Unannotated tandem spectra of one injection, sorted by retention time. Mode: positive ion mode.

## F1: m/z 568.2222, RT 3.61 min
mz & RA \\
196.112 & 0.13 \\
197.118 & 1.00 \\
198.122 & 0.16 \\

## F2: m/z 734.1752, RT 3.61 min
mz & RA \\
348.086 & 0.12 \\
374.065 & 0.08 \\
390.043 & 1.00 \\
391.047 & 0.22 \\
392.044 & 0.06 \\
408.053 & 0.25 \\
409.057 & 0.06 \\
534.086 & 0.21 \\
535.088 & 0.07 \\
552.096 & 0.16 \\
553.098 & 0.06 \\
734.174 & 0.42 \\

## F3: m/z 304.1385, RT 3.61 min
mz & RA \\
120.079 & 0.07 \\
146.060 & 0.13 \\
181.087 & 0.04 \\
182.097 & 0.08 \\
183.102 & 0.13 \\
184.107 & 0.04 \\
196.112 & 0.11 \\
197.118 & 1.00 \\
198.122 & 0.12 \\
228.137 & 0.08 \\
230.115 & 0.03 \\
246.148 & 0.06 \\

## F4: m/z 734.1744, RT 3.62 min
mz & RA \\
348.086 & 0.14 \\
349.090 & 0.03 \\
374.065 & 0.10 \\
390.043 & 1.00 \\
391.046 & 0.21 \\
392.044 & 0.06 \\
408.053 & 0.29 \\
409.057 & 0.06 \\
534.086 & 0.18 \\
535.090 & 0.05 \\
552.094 & 0.13 \\
553.096 & 0.04 \\
734.174 & 0.31 \\

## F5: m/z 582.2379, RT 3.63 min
mz & RA \\
183.103 & 0.07 \\
197.117 & 0.06 \\
210.127 & 0.12 \\
211.133 & 1.00 \\
212.138 & 0.17 \\

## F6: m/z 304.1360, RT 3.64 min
mz & RA \\
93.046 & 0.05 \\
118.066 & 0.11 \\
122.063 & 0.05 \\
131.081 & 0.08 \\
146.060 & 0.24 \\
151.083 & 0.06 \\
154.073 & 0.05 \\
166.081 & 0.05 \\
172.090 & 0.06 \\
181.088 & 0.07 \\
182.094 & 0.08 \\
183.102 & 0.14 \\
184.105 & 0.09 \\
196.108 & 0.14 \\
197.117 & 1.00 \\
198.121 & 0.14 \\
200.109 & 0.05 \\
202.083 & 0.05 \\
202.123 & 0.08 \\
228.138 & 0.13 \\
230.119 & 0.08 \\
257.136 & 0.05 \\

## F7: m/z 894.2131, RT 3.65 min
mz & RA \\
374.067 & 0.06 \\
390.043 & 0.50 \\
391.045 & 0.16 \\
392.043 & 0.03 \\
408.054 & 0.12 \\
409.051 & 0.03 \\
534.084 & 0.10 \\
552.095 & 1.00 \\
553.099 & 0.30 \\
554.098 & 0.08 \\
570.108 & 0.05 \\
696.136 & 0.05 \\
697.139 & 0.03 \\
714.149 & 0.73 \\
715.149 & 0.26 \\
716.150 & 0.08 \\
876.196 & 0.13 \\
877.207 & 0.04 \\
894.209 & 0.62 \\

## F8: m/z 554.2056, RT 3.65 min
mz & RA \\
182.095 & 0.11 \\
183.102 & 1.00 \\
184.105 & 0.12 \\
410.231 & 0.04 \\

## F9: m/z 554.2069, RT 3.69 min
mz & RA \\
86.094 & 0.04 \\
120.083 & 0.05 \\
156.072 & 0.04 \\
159.073 & 0.04 \\
169.061 & 0.05 \\
182.093 & 0.09 \\
183.101 & 1.00 \\
184.105 & 0.14 \\
194.124 & 0.05 \\
197.127 & 0.05 \\
200.132 & 0.05 \\
210.086 & 0.04 \\
227.068 & 0.04 \\
242.154 & 0.04 \\
283.100 & 0.07 \\
348.084 & 0.07 \\
359.193 & 0.05 \\
374.069 & 0.07 \\
380.206 & 0.05 \\
392.080 & 0.04 \\
395.192 & 0.04 \\
535.249 & 0.05 \\

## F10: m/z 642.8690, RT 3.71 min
mz & RA \\
136.074 & 0.50 \\
171.111 & 0.41 \\
181.092 & 0.41 \\
183.150 & 0.31 \\
184.104 & 0.38 \\
187.143 & 0.48 \\
195.076 & 0.83 \\
199.111 & 0.39 \\
211.141 & 0.45 \\
212.100 & 0.98 \\
255.151 & 0.49 \\
272.172 & 0.52 \\
277.130 & 0.44 \\
278.114 & 0.32 \\
294.179 & 0.39 \\
295.139 & 1.00 \\
296.125 & 0.44 \\
297.129 & 0.51 \\
313.148 & 0.41 \\
391.198 & 0.37 \\
408.225 & 0.33 \\
599.404 & 0.37 \\

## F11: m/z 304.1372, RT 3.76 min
mz & RA \\
146.059 & 0.09 \\
155.084 & 0.03 \\
181.086 & 0.04 \\
182.094 & 0.10 \\
183.101 & 0.16 \\
196.112 & 0.10 \\
197.118 & 1.00 \\
198.123 & 0.15 \\
228.137 & 0.07 \\

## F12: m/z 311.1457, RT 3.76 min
mz & RA \\
95.085 & 0.05 \\
106.069 & 0.33 \\
120.046 & 0.06 \\
123.080 & 0.05 \\
132.046 & 0.08 \\
145.060 & 0.05 \\
146.061 & 0.08 \\
183.105 & 0.08 \\
184.103 & 0.06 \\
196.111 & 0.25 \\
197.118 & 0.80 \\
198.123 & 0.18 \\
210.125 & 0.16 \\
211.098 & 0.07 \\
211.133 & 1.00 \\
212.135 & 0.16 \\
220.138 & 0.06 \\
225.146 & 0.09 \\
226.149 & 0.05 \\
228.141 & 0.10 \\
229.139 & 0.07 \\
230.116 & 0.06 \\

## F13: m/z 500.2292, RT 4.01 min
mz & RA \\
196.111 & 0.13 \\
197.117 & 1.00 \\
198.120 & 0.15 \\

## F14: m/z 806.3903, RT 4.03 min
mz & RA \\
120.081 & 0.30 \\
175.118 & 0.20 \\
181.061 & 0.21 \\
187.146 & 0.30 \\
215.137 & 0.33 \\
217.080 & 0.41 \\
219.151 & 0.34 \\
227.063 & 0.31 \\
245.076 & 1.00 \\
247.142 & 0.31 \\
344.144 & 1.00 \\
345.145 & 0.25 \\
375.231 & 0.30 \\
408.056 & 0.58 \\
411.220 & 0.24 \\
412.225 & 0.22 \\
457.230 & 0.42 \\
650.275 & 0.33 \\
719.370 & 0.22 \\
773.341 & 0.83 \\
773.844 & 0.62 \\
774.344 & 0.40 \\

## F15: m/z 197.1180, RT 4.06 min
mz & RA \\
123.079 & 0.03 \\
128.059 & 0.03 \\
152.060 & 0.06 \\
153.067 & 0.07 \\
154.075 & 0.19 \\
155.083 & 0.50 \\
156.085 & 0.10 \\
157.086 & 0.03 \\
166.082 & 0.08 \\
180.079 & 0.07 \\
181.087 & 0.32 \\
182.094 & 0.41 \\
183.097 & 0.09 \\
183.177 & 0.02 \\
194.092 & 0.02 \\
195.114 & 0.09 \\
197.117 & 1.00 \\

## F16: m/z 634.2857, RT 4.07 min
mz & RA \\
120.082 & 0.05 \\
177.054 & 0.06 \\
182.095 & 0.05 \\
183.103 & 0.80 \\
184.105 & 0.08 \\
196.108 & 0.07 \\
197.121 & 0.06 \\
207.101 & 0.55 \\
208.107 & 0.10 \\
211.132 & 0.05 \\
224.107 & 0.14 \\
225.113 & 1.00 \\
226.117 & 0.17 \\
237.112 & 0.08 \\
242.115 & 0.06 \\
249.113 & 0.13 \\
291.125 & 0.07 \\
309.132 & 0.20 \\
345.155 & 0.19 \\
514.240 & 0.04 \\
616.271 & 0.05 \\
632.383 & 0.10 \\

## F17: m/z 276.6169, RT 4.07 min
mz & RA \\
119.072 & 0.03 \\
174.093 & 0.03 \\
181.085 & 0.04 \\
182.096 & 0.19 \\
183.102 & 1.00 \\
184.107 & 0.18 \\
197.117 & 0.35 \\
198.122 & 0.09 \\
200.103 & 0.03 \\
272.140 & 0.04 \\

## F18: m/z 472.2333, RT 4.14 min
mz & RA \\
182.096 & 0.12 \\
183.102 & 1.00 \\
184.105 & 0.15 \\

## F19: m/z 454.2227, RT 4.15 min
mz & RA \\
182.095 & 0.10 \\
183.102 & 1.00 \\
184.105 & 0.14 \\
351.185 & 0.06 \\
352.188 & 0.04 \\
369.194 & 0.05 \\
370.197 & 0.03 \\

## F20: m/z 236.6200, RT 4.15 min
mz & RA \\
146.064 & 0.04 \\
165.067 & 0.09 \\
166.077 & 0.36 \\
167.084 & 0.09 \\
168.079 & 0.05 \\
180.075 & 0.03 \\
181.086 & 0.07 \\
182.095 & 0.17 \\
183.102 & 1.00 \\
184.107 & 0.18 \\
199.072 & 0.18 \\
200.078 & 0.04 \\

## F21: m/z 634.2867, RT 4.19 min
mz & RA \\
183.102 & 0.40 \\
184.105 & 0.07 \\
195.103 & 0.03 \\
197.118 & 0.05 \\
207.105 & 0.11 \\
224.107 & 0.05 \\
225.113 & 0.23 \\
226.115 & 0.05 \\
249.113 & 0.03 \\
309.131 & 0.05 \\
344.147 & 0.10 \\
345.155 & 1.00 \\
346.158 & 0.18 \\

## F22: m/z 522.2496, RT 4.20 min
mz & RA \\
110.070 & 0.21 \\
156.075 & 0.15 \\
183.103 & 0.25 \\
196.109 & 0.08 \\
197.116 & 0.31 \\
198.125 & 0.09 \\
211.135 & 0.17 \\
212.140 & 0.16 \\
225.117 & 0.08 \\
232.110 & 0.10 \\
233.116 & 0.53 \\
234.125 & 1.00 \\
235.092 & 0.09 \\
235.133 & 0.27 \\
236.139 & 0.15 \\
266.118 & 0.09 \\
337.246 & 0.09 \\
424.294 & 0.11 \\
519.222 & 0.15 \\
520.184 & 0.09 \\
520.234 & 0.85 \\
522.249 & 0.99 \\

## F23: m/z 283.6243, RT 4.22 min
mz & RA \\
91.054 & 0.04 \\
119.072 & 0.08 \\
158.093 & 0.04 \\
183.102 & 0.05 \\
186.117 & 0.03 \\
196.110 & 0.22 \\
197.118 & 1.00 \\
198.121 & 0.21 \\
211.133 & 0.26 \\
212.140 & 0.12 \\
214.119 & 0.04 \\

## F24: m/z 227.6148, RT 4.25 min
mz & RA \\
79.060 & 0.06 \\
115.074 & 0.03 \\
116.051 & 0.04 \\
128.953 & 0.03 \\
143.076 & 0.04 \\
144.043 & 0.09 \\
154.074 & 0.04 \\
156.087 & 0.06 \\
157.085 & 0.03 \\
166.074 & 0.35 \\
167.078 & 0.12 \\
168.079 & 0.06 \\
169.086 & 0.05 \\
172.038 & 0.10 \\
174.049 & 0.04 \\
181.088 & 0.07 \\
182.053 & 0.03 \\
182.095 & 0.16 \\
183.102 & 1.00 \\
184.109 & 0.20 \\
199.075 & 0.16 \\
200.076 & 0.06 \\

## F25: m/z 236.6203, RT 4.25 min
mz & RA \\
116.049 & 0.04 \\
144.044 & 0.05 \\
146.059 & 0.04 \\
165.068 & 0.04 \\
166.076 & 0.16 \\
167.080 & 0.06 \\
172.039 & 0.09 \\
181.087 & 0.06 \\
182.095 & 0.14 \\
183.102 & 1.00 \\
184.106 & 0.19 \\
199.072 & 0.10 \\

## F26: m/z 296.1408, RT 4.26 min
mz & RA \\
120.080 & 0.11 \\
181.086 & 0.03 \\
182.095 & 0.10 \\
183.101 & 0.23 \\
184.105 & 0.04 \\
196.112 & 0.12 \\
197.117 & 1.00 \\
198.121 & 0.16 \\
230.153 & 0.16 \\

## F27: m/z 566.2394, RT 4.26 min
mz & RA \\
159.075 & 0.04 \\
183.101 & 0.03 \\
194.096 & 0.06 \\
195.102 & 0.52 \\
196.108 & 0.32 \\
197.114 & 0.07 \\
211.134 & 0.09 \\
276.067 & 0.07 \\
277.074 & 1.00 \\
278.078 & 0.13 \\
280.156 & 0.03 \\

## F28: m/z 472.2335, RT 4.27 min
mz & RA \\
182.096 & 0.11 \\
183.102 & 1.00 \\
184.105 & 0.14 \\

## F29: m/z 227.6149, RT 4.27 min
mz & RA \\
109.066 & 0.03 \\
116.047 & 0.06 \\
131.077 & 0.04 \\
165.069 & 0.04 \\
166.076 & 0.38 \\
167.079 & 0.11 \\
168.081 & 0.06 \\
172.040 & 0.17 \\
174.052 & 0.04 \\
181.088 & 0.10 \\
182.094 & 0.16 \\
183.101 & 1.00 \\
184.109 & 0.15 \\
199.073 & 0.11 \\
226.084 & 0.03 \\

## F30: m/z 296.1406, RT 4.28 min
mz & RA \\
120.080 & 0.12 \\
181.087 & 0.04 \\
182.095 & 0.10 \\
183.102 & 0.23 \\
184.105 & 0.04 \\
196.112 & 0.14 \\
197.117 & 1.00 \\
198.121 & 0.17 \\
230.153 & 0.15 \\
231.156 & 0.04 \\

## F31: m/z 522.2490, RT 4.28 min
mz & RA \\
115.087 & 0.02 \\
116.069 & 0.01 \\
183.102 & 0.01 \\
197.119 & 0.02 \\
211.133 & 0.04 \\
212.137 & 0.04 \\
232.110 & 0.02 \\
233.118 & 0.24 \\
234.125 & 0.34 \\
235.130 & 0.07 \\
266.114 & 0.04 \\
319.243 & 0.02 \\
337.253 & 0.05 \\
338.256 & 0.02 \\
451.331 & 0.03 \\
469.342 & 0.04 \\
470.344 & 0.01 \\
487.352 & 0.03 \\
505.361 & 0.03 \\
522.249 & 1.00 \\

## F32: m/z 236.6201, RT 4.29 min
mz & RA \\
92.055 & 0.04 \\
116.050 & 0.06 \\
144.045 & 0.05 \\
146.060 & 0.04 \\
165.067 & 0.05 \\
166.075 & 0.23 \\
167.080 & 0.08 \\
172.039 & 0.05 \\
180.078 & 0.04 \\
181.086 & 0.09 \\
182.096 & 0.24 \\
183.102 & 1.00 \\
184.106 & 0.14 \\
199.073 & 0.13 \\

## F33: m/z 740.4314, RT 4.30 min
mz & RA \\
143.119 & 0.13 \\
171.113 & 0.45 \\
185.165 & 0.08 \\
199.180 & 0.14 \\
213.160 & 0.10 \\
216.096 & 0.14 \\
225.159 & 0.08 \\
227.175 & 0.08 \\
242.149 & 0.08 \\
257.165 & 0.10 \\
258.144 & 0.11 \\
270.181 & 1.00 \\
271.180 & 0.12 \\
275.172 & 0.15 \\
284.195 & 0.13 \\
355.265 & 0.08 \\
379.159 & 0.12 \\
383.264 & 0.33 \\
384.268 & 0.08 \\
388.255 & 0.12 \\
405.213 & 0.07 \\
551.317 & 0.11 \\

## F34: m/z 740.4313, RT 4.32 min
mz & RA \\
143.118 & 0.34 \\
171.110 & 0.67 \\
180.103 & 0.31 \\
185.128 & 0.12 \\
185.164 & 0.19 \\
199.183 & 0.14 \\
213.156 & 0.24 \\
216.098 & 0.25 \\
227.173 & 0.14 \\
242.146 & 0.11 \\
257.161 & 0.20 \\
258.145 & 0.22 \\
270.182 & 1.00 \\
271.181 & 0.23 \\
275.166 & 0.19 \\
309.110 & 0.17 \\
355.269 & 0.14 \\
379.160 & 0.15 \\
383.265 & 0.34 \\
388.252 & 0.21 \\
434.208 & 0.12 \\
551.317 & 0.12 \\

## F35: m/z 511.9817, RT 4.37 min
mz & RA \\
119.086 & 0.06 \\
133.089 & 0.09 \\
147.118 & 0.05 \\
183.102 & 0.12 \\
196.114 & 0.10 \\
197.118 & 0.24 \\
209.088 & 0.05 \\
210.089 & 0.33 \\
210.127 & 0.57 \\
211.097 & 0.37 \\
211.135 & 1.00 \\
212.138 & 0.06 \\
224.096 & 0.06 \\
227.126 & 0.06 \\
261.166 & 0.05 \\
277.211 & 0.05 \\
337.250 & 0.07 \\
355.257 & 0.06 \\
492.271 & 0.07 \\
501.236 & 0.05 \\
510.280 & 0.09 \\
510.377 & 0.09 \\

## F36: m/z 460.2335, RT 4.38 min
mz & RA \\
182.095 & 0.04 \\
183.102 & 0.25 \\
184.105 & 0.05 \\
196.111 & 0.13 \\
197.118 & 1.00 \\
198.120 & 0.15 \\

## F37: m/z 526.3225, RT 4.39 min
mz & RA \\
110.073 & 0.12 \\
133.088 & 0.27 \\
156.074 & 0.20 \\
182.096 & 0.13 \\
183.103 & 0.34 \\
184.085 & 0.14 \\
197.116 & 0.11 \\
211.131 & 0.20 \\
213.124 & 0.10 \\
224.101 & 0.12 \\
225.113 & 1.00 \\
233.111 & 0.09 \\
234.122 & 0.16 \\
235.130 & 0.13 \\
241.138 & 0.10 \\
259.099 & 0.09 \\
315.084 & 0.09 \\
337.249 & 0.16 \\
348.088 & 0.09 \\
351.184 & 0.13 \\
523.352 & 0.12 \\
524.268 & 0.36 \\

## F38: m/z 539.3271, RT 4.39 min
mz & RA \\
89.059 & 0.05 \\
115.076 & 0.04 \\
133.086 & 0.10 \\
159.090 & 0.04 \\
175.146 & 0.04 \\
177.111 & 0.09 \\
183.102 & 0.13 \\
195.105 & 0.05 \\
220.108 & 0.11 \\
234.127 & 0.14 \\
235.133 & 1.00 \\
236.140 & 0.24 \\
249.137 & 0.07 \\
319.239 & 0.04 \\
337.249 & 0.05 \\
369.197 & 0.09 \\
393.204 & 0.04 \\
483.355 & 0.08 \\
501.363 & 0.06 \\
502.373 & 0.04 \\
537.256 & 0.05 \\
537.386 & 0.08 \\

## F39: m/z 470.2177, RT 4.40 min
mz & RA \\
182.096 & 0.11 \\
183.102 & 1.00 \\
184.106 & 0.11 \\

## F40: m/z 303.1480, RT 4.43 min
mz & RA \\
119.073 & 0.06 \\
120.079 & 0.05 \\
158.095 & 0.04 \\
183.103 & 0.05 \\
195.103 & 0.03 \\
196.111 & 0.20 \\
197.118 & 1.00 \\
198.121 & 0.15 \\
210.125 & 0.06 \\
211.133 & 0.53 \\
212.139 & 0.15 \\
213.141 & 0.03 \\
230.153 & 0.04 \\
286.160 & 0.05 \\

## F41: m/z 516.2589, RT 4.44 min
mz & RA \\
183.101 & 0.05 \\
196.113 & 0.05 \\
197.117 & 0.23 \\
210.127 & 0.10 \\
211.096 & 0.23 \\
211.133 & 1.00 \\
212.136 & 0.10 \\
227.128 & 0.04 \\
516.258 & 0.04 \\

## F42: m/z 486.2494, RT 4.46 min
mz & RA \\
182.094 & 0.03 \\
183.102 & 0.05 \\
196.111 & 0.35 \\
197.119 & 1.00 \\
198.121 & 0.43 \\

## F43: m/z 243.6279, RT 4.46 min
mz & RA \\
166.074 & 0.04 \\
169.088 & 0.05 \\
181.085 & 0.05 \\
182.095 & 0.23 \\
183.102 & 1.00 \\
184.105 & 0.15 \\
196.111 & 0.05 \\
197.118 & 0.36 \\
198.121 & 0.08 \\

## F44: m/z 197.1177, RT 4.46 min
mz & RA \\
116.060 & 0.02 \\
129.067 & 0.03 \\
152.062 & 0.07 \\
153.066 & 0.13 \\
154.076 & 0.23 \\
155.083 & 0.64 \\
156.086 & 0.14 \\
165.074 & 0.05 \\
166.073 & 0.08 \\
167.084 & 0.05 \\
168.075 & 0.02 \\
168.093 & 0.04 \\
169.094 & 0.03 \\
180.082 & 0.10 \\
181.086 & 0.37 \\
182.094 & 0.70 \\
183.079 & 0.02 \\
183.099 & 0.05 \\
184.101 & 0.02 \\
195.101 & 0.13 \\
197.118 & 1.00 \\

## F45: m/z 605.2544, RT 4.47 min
mz & RA \\
183.102 & 0.04 \\
197.117 & 0.03 \\
210.090 & 0.11 \\
211.097 & 1.00 \\
211.132 & 0.09 \\
212.099 & 0.14 \\

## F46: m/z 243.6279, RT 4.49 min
mz & RA \\
152.076 & 0.03 \\
160.073 & 0.03 \\
163.059 & 0.05 \\
164.077 & 0.04 \\
166.074 & 0.05 \\
170.094 & 0.10 \\
180.077 & 0.04 \\
181.085 & 0.04 \\
182.093 & 0.25 \\
183.101 & 1.00 \\
184.105 & 0.15 \\
197.118 & 0.23 \\
198.118 & 0.06 \\
199.124 & 0.05 \\
228.230 & 0.06 \\

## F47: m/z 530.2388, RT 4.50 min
mz & RA \\
183.102 & 0.27 \\
184.088 & 0.08 \\
224.108 & 0.11 \\
225.113 & 1.00 \\
226.116 & 0.17 \\

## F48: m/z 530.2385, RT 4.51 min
mz & RA \\
182.094 & 0.04 \\
183.103 & 0.27 \\
184.086 & 0.08 \\
184.102 & 0.06 \\
224.105 & 0.24 \\
225.112 & 1.00 \\
226.115 & 0.14 \\

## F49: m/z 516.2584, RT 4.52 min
mz & RA \\
177.086 & 0.03 \\
183.103 & 0.09 \\
184.114 & 0.03 \\
192.104 & 0.03 \\
196.109 & 0.04 \\
197.118 & 0.28 \\
198.121 & 0.03 \\
208.102 & 0.04 \\
210.127 & 0.08 \\
211.098 & 0.19 \\
211.134 & 1.00 \\
212.103 & 0.09 \\
212.137 & 0.12 \\
227.125 & 0.04 \\
272.127 & 0.05 \\
353.242 & 0.03 \\
382.199 & 0.05 \\
516.251 & 0.07 \\

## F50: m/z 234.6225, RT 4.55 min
mz & RA \\
91.047 & 0.07 \\
99.063 & 0.09 \\
131.073 & 0.06 \\
144.044 & 0.16 \\
166.073 & 0.06 \\
167.085 & 0.04 \\
169.086 & 0.11 \\
170.095 & 0.05 \\
172.038 & 0.21 \\
173.041 & 0.05 \\
175.063 & 0.05 \\
181.087 & 0.13 \\
182.092 & 0.22 \\
183.101 & 1.00 \\
184.105 & 0.17 \\
195.098 & 0.05 \\
196.108 & 0.12 \\
197.117 & 0.93 \\
198.117 & 0.16 \\
199.100 & 0.04 \\
200.104 & 0.10 \\
201.108 & 0.04 \\

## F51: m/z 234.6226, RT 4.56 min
mz & RA \\
99.061 & 0.04 \\
116.049 & 0.08 \\
117.056 & 0.05 \\
143.071 & 0.03 \\
144.042 & 0.08 \\
155.086 & 0.05 \\
158.061 & 0.05 \\
162.054 & 0.04 \\
167.077 & 0.07 \\
170.091 & 0.03 \\
172.039 & 0.19 \\
180.083 & 0.04 \\
181.086 & 0.11 \\
182.094 & 0.30 \\
183.102 & 1.00 \\
184.105 & 0.09 \\
196.112 & 0.17 \\
197.117 & 0.75 \\
198.123 & 0.16 \\
200.069 & 0.04 \\
200.107 & 0.04 \\

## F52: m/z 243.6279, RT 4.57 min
mz & RA \\
91.048 & 0.08 \\
92.052 & 0.03 \\
99.063 & 0.10 \\
116.049 & 0.06 \\
144.044 & 0.13 \\
163.061 & 0.03 \\
166.074 & 0.04 \\
169.087 & 0.03 \\
170.077 & 0.04 \\
172.038 & 0.23 \\
181.088 & 0.09 \\
182.095 & 0.27 \\
183.102 & 0.96 \\
184.106 & 0.14 \\
196.111 & 0.14 \\
197.118 & 1.00 \\
198.121 & 0.16 \\
200.105 & 0.09 \\

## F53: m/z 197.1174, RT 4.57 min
mz & RA \\
129.069 & 0.03 \\
152.058 & 0.02 \\
153.067 & 0.07 \\
154.076 & 0.13 \\
155.083 & 0.56 \\
156.086 & 0.10 \\
166.072 & 0.05 \\
167.079 & 0.06 \\
168.092 & 0.04 \\
169.100 & 0.03 \\
180.083 & 0.03 \\
181.087 & 0.31 \\
182.094 & 0.70 \\
183.097 & 0.10 \\
195.102 & 0.12 \\
197.118 & 1.00 \\

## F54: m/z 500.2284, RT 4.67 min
mz & RA \\
183.101 & 0.08 \\
184.086 & 0.06 \\
210.091 & 0.11 \\
211.097 & 1.00 \\
212.100 & 0.13 \\

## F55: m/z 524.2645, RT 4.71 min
mz & RA \\
220.109 & 0.06 \\
225.113 & 0.03 \\
233.118 & 0.07 \\
234.125 & 0.68 \\
235.133 & 1.00 \\
236.139 & 0.32 \\
237.145 & 0.03 \\
266.116 & 0.07 \\
331.079 & 0.21 \\
348.087 & 0.11 \\
352.069 & 0.06 \\
396.181 & 0.41 \\
397.186 & 0.14 \\
398.190 & 0.06 \\
424.177 & 0.16 \\
425.182 & 0.06 \\
426.182 & 0.03 \\
522.249 & 0.57 \\
524.263 & 0.50 \\

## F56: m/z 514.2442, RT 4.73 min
mz & RA \\
182.096 & 0.04 \\
183.102 & 0.31 \\
184.086 & 0.08 \\
224.106 & 0.11 \\
225.112 & 1.00 \\
226.116 & 0.15 \\

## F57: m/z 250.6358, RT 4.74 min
mz & RA \\
163.064 & 0.05 \\
182.095 & 0.05 \\
196.112 & 0.27 \\
197.117 & 1.00 \\
198.122 & 0.24 \\
210.121 & 0.03 \\
211.132 & 0.05 \\

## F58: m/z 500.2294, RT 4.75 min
mz & RA \\
183.102 & 0.06 \\
184.086 & 0.04 \\
197.118 & 0.16 \\
210.091 & 0.09 \\
211.097 & 1.00 \\
211.133 & 0.16 \\
212.100 & 0.13 \\
212.137 & 0.03 \\

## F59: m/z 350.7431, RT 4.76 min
mz & RA \\
275.070 & 0.08 \\
286.085 & 0.06 \\
287.071 & 0.09 \\
288.067 & 0.06 \\
301.069 & 0.05 \\
302.082 & 0.15 \\
304.095 & 0.15 \\
308.081 & 0.05 \\
316.081 & 0.03 \\
320.070 & 0.05 \\
321.073 & 0.08 \\
329.066 & 0.10 \\
330.075 & 0.15 \\
348.085 & 1.00 \\
349.092 & 0.19 \\
350.743 & 0.06 \\

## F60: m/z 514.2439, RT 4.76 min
mz & RA \\
183.102 & 0.34 \\
184.089 & 0.06 \\
197.118 & 0.05 \\
211.096 & 0.05 \\
224.106 & 0.10 \\
225.113 & 1.00 \\
226.116 & 0.13 \\
413.269 & 0.03 \\

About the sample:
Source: Mus musculus
MS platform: impact
Material: caecum tissue
Health: healthy
Method: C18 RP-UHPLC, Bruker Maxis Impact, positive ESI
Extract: methanol-water (1:1)
Data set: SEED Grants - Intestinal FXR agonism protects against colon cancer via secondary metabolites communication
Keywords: SEED Grants, Mouse, GNPS, Metabolomics
